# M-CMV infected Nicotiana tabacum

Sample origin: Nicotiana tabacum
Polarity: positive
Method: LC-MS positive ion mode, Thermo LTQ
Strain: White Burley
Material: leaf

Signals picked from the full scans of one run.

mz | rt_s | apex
596.7 | 160 | 2.0e4
575.2 | 160 | 1.7e4
611.4 | 160 | 1.6e4
423.3 | 160 | 1.5e4
467.6 | 160 | 1.5e4
629.5 | 160 | 1.4e4
523.2 | 160 | 1.4e4
454.2 | 160 | 1.2e4
612.3 | 160 | 1.1e4
453.0 | 160 | 1.1e4
775.2 | 160 | 9.6e3
634.9 | 160 | 9.5e3
258.0 | 160 | 4.5e4
413.2 | 160 | 3.0e4
216.2 | 160 | 2.8e4
453.4 | 160 | 2.0e4
499.5 | 160 | 1.6e4
457.0 | 160 | 1.6e4
456.4 | 160 | 1.3e4
257.2 | 160 | 1.0e4
836.3 | 160 | 9.6e3
622.4 | 161 | 4.9e4
333.3 | 161 | 4.3e4
386.2 | 161 | 3.5e4
499.1 | 161 | 3.3e4
387.2 | 161 | 2.2e4
458.3 | 161 | 1.8e4
608.5 | 161 | 1.6e4
597.2 | 161 | 1.5e4
641.6 | 161 | 1.3e4
319.3 | 161 | 1.1e4
567.7 | 161 | 1.1e4
429.2 | 161 | 1.1e4
625.6 | 161 | 1.1e4
614.3 | 161 | 1.0e4
183.2 | 161 | 2.7e4
389.2 | 161 | 1.6e4
316.2 | 161 | 1.4e4
422.3 | 161 | 1.4e4
452.0 | 161 | 1.3e4
318.3 | 161 | 1.1e4
150.1 | 161 | 5.3e4
357.5 | 161 | 4.1e4
174.2 | 162 | 5.0e4
191.2 | 162 | 1.7e4
334.3 | 162 | 1.5e4
380.1 | 162 | 1.1e4
212.2 | 162 | 1.1e4
336.3 | 162 | 9.7e3
867.4 | 162 | 9.7e3
84.0 | 162 | 5.4e4
105.2 | 162 | 3.2e4
702.2 | 162 | 1.8e4
473.1 | 162 | 1.5e4
295.5 | 162 | 1.3e4
210.1 | 163 | 2.2e4
301.3 | 163 | 2.2e4
156.1 | 163 | 2.1e4
90.1 | 163 | 1.9e4
131.1 | 163 | 1.1e4
232.1 | 163 | 1.1e4
239.2 | 163 | 1.0e4
235.2 | 163 | 9.2e3
85.0 | 163 | 2.2e4
838.6 | 163 | 2.0e4
158.1 | 163 | 1.7e4
157.1 | 163 | 1.4e4
429.3 | 163 | 1.4e4
281.1 | 163 | 1.2e4
125.1 | 163 | 1.1e4
457.3 | 163 | 9.4e3
465.3 | 164 | 2.1e4
578.4 | 164 | 1.4e4
162.1 | 164 | 1.1e4
460.2 | 164 | 1.0e4
640.8 | 164 | 2.7e4
377.3 | 165 | 3.1e4
427.5 | 165 | 2.2e4
194.1 | 165 | 1.6e4
378.3 | 165 | 1.5e4
321.0 | 165 | 3.0e4
468.4 | 165 | 2.2e4
721.6 | 165 | 1.5e4
428.2 | 165 | 1.0e4
386.1 | 165 | 2.5e4
487.2 | 165 | 2.2e4
490.3 | 165 | 1.9e4
488.1 | 165 | 1.6e4
283.4 | 165 | 1.5e4
415.4 | 165 | 1.2e4
441.5 | 165 | 1.0e4
423.3 | 165 | 9.7e3
190.1 | 166 | 3.7e4
851.3 | 166 | 3.1e4
383.9 | 166 | 1.4e4
568.7 | 166 | 1.3e4
501.1 | 166 | 1.3e4
311.3 | 166 | 1.3e4
503.7 | 166 | 8.9e3
585.1 | 166 | 4.2e4
